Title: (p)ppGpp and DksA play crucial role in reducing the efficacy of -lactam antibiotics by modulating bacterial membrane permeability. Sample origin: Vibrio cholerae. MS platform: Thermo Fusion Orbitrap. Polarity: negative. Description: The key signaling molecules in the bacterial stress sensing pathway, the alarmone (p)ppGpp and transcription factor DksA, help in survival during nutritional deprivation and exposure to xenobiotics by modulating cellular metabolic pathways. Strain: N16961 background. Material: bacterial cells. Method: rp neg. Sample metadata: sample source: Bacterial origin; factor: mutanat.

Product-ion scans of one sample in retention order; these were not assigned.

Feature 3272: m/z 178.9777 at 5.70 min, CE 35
-----
175.655(180)
141.309(190)
134.987(769)
124.190(170)
107.808(180)
104.301(182)
97.596(166)
97.322(176)
90.998(1000)
86.718(227)
77.210(151)
76.647(150)
61.333(174)
56.130(153)
55.324(173)
54.128(172)
51.314(184)
-----

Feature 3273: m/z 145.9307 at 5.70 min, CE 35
-----
137.573(260)
133.109(325)
111.152(333)
76.222(271)
64.386(262)
61.988(1000)
-----

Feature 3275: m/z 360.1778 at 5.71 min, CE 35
-----
298.140(750)
233.129(489)
184.071(514)
167.046(649)
130.087(575)
110.940(427)
62.953(439)
61.988(1000)
-----

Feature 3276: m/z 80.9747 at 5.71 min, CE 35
-----
74.547(1000)
68.310(987)
-----

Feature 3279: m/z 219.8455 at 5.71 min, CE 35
-----
188.221(996)
182.096(996)
164.018(1000)
124.140(898)
89.103(915)
84.967(851)
51.932(848)
-----

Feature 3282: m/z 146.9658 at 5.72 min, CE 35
-----
61.988(1000)
-----

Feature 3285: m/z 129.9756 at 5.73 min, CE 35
-----
61.988(1000)
-----

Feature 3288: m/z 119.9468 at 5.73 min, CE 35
-----
117.046(79)
114.500(78)
114.387(70)
103.164(85)
98.813(68)
89.998(70)
79.153(76)
68.551(90)
66.264(86)
61.988(1000)
-----

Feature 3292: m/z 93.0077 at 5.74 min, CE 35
-----
87.438(735)
69.562(689)
63.424(1000)
56.059(764)
55.244(749)
53.586(875)
50.109(801)
-----

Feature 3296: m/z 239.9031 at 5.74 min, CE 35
-----
221.118(868)
207.159(694)
188.041(723)
87.874(692)
78.087(721)
61.988(1000)
-----

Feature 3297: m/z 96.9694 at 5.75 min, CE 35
-----
82.182(81)
81.841(97)
79.957(509)
78.959(1000)
74.273(83)
72.828(74)
69.342(90)
63.482(95)
59.565(90)
-----

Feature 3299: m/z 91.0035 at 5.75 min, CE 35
-----
87.965(1000)
86.021(922)
63.151(906)
62.482(913)
60.014(995)
-----
